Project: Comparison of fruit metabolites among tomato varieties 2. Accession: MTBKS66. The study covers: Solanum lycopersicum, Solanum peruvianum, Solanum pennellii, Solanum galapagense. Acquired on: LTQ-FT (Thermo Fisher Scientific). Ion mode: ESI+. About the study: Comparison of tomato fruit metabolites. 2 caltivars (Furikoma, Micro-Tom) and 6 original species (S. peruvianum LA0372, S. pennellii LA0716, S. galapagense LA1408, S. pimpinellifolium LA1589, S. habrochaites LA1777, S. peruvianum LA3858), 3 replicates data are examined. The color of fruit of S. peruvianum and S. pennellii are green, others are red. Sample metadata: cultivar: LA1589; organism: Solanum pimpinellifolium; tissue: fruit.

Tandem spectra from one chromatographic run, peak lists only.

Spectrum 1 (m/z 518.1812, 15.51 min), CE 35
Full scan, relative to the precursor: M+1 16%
mz,intensity
162.0904,4
179.0329,9
181.2141,1
211.1488,10
233.1496,3
308.0463,100

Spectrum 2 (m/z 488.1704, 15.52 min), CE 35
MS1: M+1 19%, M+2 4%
mz,intensity
162.1089,2
179.0985,7
181.1918,5
233.0526,2
308.0719,100
358.9113,2

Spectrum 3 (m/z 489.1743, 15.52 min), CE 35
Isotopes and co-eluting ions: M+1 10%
mz,intensity
162.0124,3
163.1161,1
179.0397,9
180.1438,4
181.1706,6
182.1860,4
233.0371,1
308.1508,93
309.1163,100
359.9836,4

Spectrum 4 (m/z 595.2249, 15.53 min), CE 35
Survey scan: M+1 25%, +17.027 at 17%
mz,intensity
383.1944,73
397.1835,35
415.1449,28
422.2146,30
433.3673,34
434.2769,100
551.3430,30
563.3805,29
576.6992,79
577.4715,66

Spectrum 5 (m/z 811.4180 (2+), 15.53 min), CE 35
mz,intensity
666.1993,12
680.2590,53
680.9865,16
723.0466,19
736.7929,100
737.4722,36
788.5452,20
1066.4668,9
1164.6072,10
1165.5446,20

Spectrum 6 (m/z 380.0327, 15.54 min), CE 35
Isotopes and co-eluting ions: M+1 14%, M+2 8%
mz,intensity
311.9185,100

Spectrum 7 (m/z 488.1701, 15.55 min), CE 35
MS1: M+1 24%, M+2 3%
mz,intensity
162.1447,2
179.0914,7
181.1372,5
233.1593,2
308.0755,100
358.8979,3

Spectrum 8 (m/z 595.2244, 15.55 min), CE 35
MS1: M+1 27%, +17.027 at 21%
mz,intensity
383.2036,100
397.2727,31
434.1880,89
464.8898,22
520.0475,18
551.1158,23
558.8834,20
571.8468,19
576.6357,83
577.2961,58

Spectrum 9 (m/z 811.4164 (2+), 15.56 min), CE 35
mz,intensity
666.2418,10
680.2061,38
680.9441,15
722.8065,8
736.9271,100
788.5115,22
1066.5437,7
1164.4843,8
1165.4875,15
1222.4862,6

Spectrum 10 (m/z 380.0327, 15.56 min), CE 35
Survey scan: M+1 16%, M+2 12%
mz,intensity
311.9425,100

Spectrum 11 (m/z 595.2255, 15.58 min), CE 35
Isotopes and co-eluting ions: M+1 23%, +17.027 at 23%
mz,intensity
309.3060,18
383.2670,74
397.3395,21
400.4433,22
415.1513,29
433.1105,20
434.2438,100
576.5451,19
577.3482,67
585.3764,18

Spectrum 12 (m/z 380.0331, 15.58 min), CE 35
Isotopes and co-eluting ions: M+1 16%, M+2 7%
mz,intensity
311.9344,100

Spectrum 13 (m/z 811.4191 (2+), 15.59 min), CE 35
mz,intensity
666.5824,8
679.8804,10
680.5436,35
722.8156,8
736.9209,100
788.5402,18
1066.4604,6
1164.5985,6
1165.4977,16
1222.5759,8

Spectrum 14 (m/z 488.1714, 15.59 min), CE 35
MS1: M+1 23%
mz,intensity
162.1207,2
179.0740,6
181.1302,5
233.1746,1
308.0966,100
358.9791,3

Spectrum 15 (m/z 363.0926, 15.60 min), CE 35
mz,intensity
105.0518,2
109.1232,8
115.0422,90
127.1234,18
145.0520,2
213.0566,21
231.0039,84
248.9559,7
327.0434,100
344.9035,33

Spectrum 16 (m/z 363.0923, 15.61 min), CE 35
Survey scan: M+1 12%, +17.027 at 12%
mz,intensity
109.0915,7
115.0410,81
127.1071,16
145.0471,3
212.9714,20
223.1921,2
231.0468,88
248.9763,8
327.0105,100
344.9980,26

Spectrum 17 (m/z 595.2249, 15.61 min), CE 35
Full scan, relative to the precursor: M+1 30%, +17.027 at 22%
mz,intensity
310.1006,28
383.2863,58
415.0594,17
434.3124,100
496.9530,21
533.5463,18
568.7751,19
577.2183,76
578.2675,19
581.7575,21

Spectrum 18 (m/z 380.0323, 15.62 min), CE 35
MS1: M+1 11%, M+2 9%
mz,intensity
311.9302,100

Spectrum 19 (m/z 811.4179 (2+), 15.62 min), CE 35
mz,intensity
666.7094,12
679.8168,12
680.4692,52
722.7861,9
736.7621,100
737.5022,36
788.4875,19
1164.5339,13
1165.4922,19
1222.6111,9

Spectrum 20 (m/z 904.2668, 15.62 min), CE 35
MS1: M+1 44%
mz,intensity
273.1921,8
308.1931,46
341.1975,2
435.0562,6
470.1186,7
579.9316,9
612.9672,8
742.0728,100
774.8466,3
829.2508,2

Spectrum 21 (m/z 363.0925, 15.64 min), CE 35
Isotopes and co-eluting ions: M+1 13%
mz,intensity
105.0507,2
109.0209,8
115.1052,81
127.0195,19
145.1065,2
212.9433,20
231.0097,81
249.0547,6
327.0028,100
344.8972,27

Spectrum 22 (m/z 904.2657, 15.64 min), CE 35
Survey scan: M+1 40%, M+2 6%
mz,intensity
273.1744,9
308.1254,47
341.0952,2
434.3066,2
435.1172,5
470.1193,8
580.0642,8
613.0383,6
742.0233,100
774.9830,4

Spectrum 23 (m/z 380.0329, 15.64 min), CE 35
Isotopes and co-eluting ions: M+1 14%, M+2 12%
mz,intensity
311.9117,100

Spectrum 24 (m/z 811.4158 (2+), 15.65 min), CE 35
mz,intensity
666.5230,12
680.2517,50
681.0135,16
722.8217,16
736.7876,100
737.4705,32
788.4625,23
1164.5493,10
1165.4891,17
1222.5024,8

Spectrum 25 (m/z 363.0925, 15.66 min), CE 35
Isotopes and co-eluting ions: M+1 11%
mz,intensity
105.0993,3
109.0683,6
115.0484,75
127.0780,17
145.1312,3
213.0215,20
230.9677,74
249.0602,7
327.0197,100
345.0627,25

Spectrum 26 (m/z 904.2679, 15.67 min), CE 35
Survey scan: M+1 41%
mz,intensity
273.1487,8
308.1071,46
341.1515,3
435.0394,7
470.0661,6
580.1210,8
612.9214,8
667.0620,2
742.0405,100
774.9842,4

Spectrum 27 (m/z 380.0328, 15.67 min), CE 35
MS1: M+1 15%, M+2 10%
mz,intensity
311.9562,100

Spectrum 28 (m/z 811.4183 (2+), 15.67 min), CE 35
mz,intensity
666.3705,15
680.3306,50
722.9361,16
736.3098,11
736.9722,100
788.3212,14
789.0074,8
1066.3998,7
1165.5525,19
1222.5730,11

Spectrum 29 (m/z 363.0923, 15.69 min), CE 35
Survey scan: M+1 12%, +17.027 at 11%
mz,intensity
105.0817,2
109.0841,6
115.0272,92
127.0668,17
145.1158,4
213.0444,19
231.0182,78
249.0073,8
327.0285,100
344.9940,32

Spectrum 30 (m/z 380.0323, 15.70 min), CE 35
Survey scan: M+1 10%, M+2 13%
mz,intensity
311.9199,100
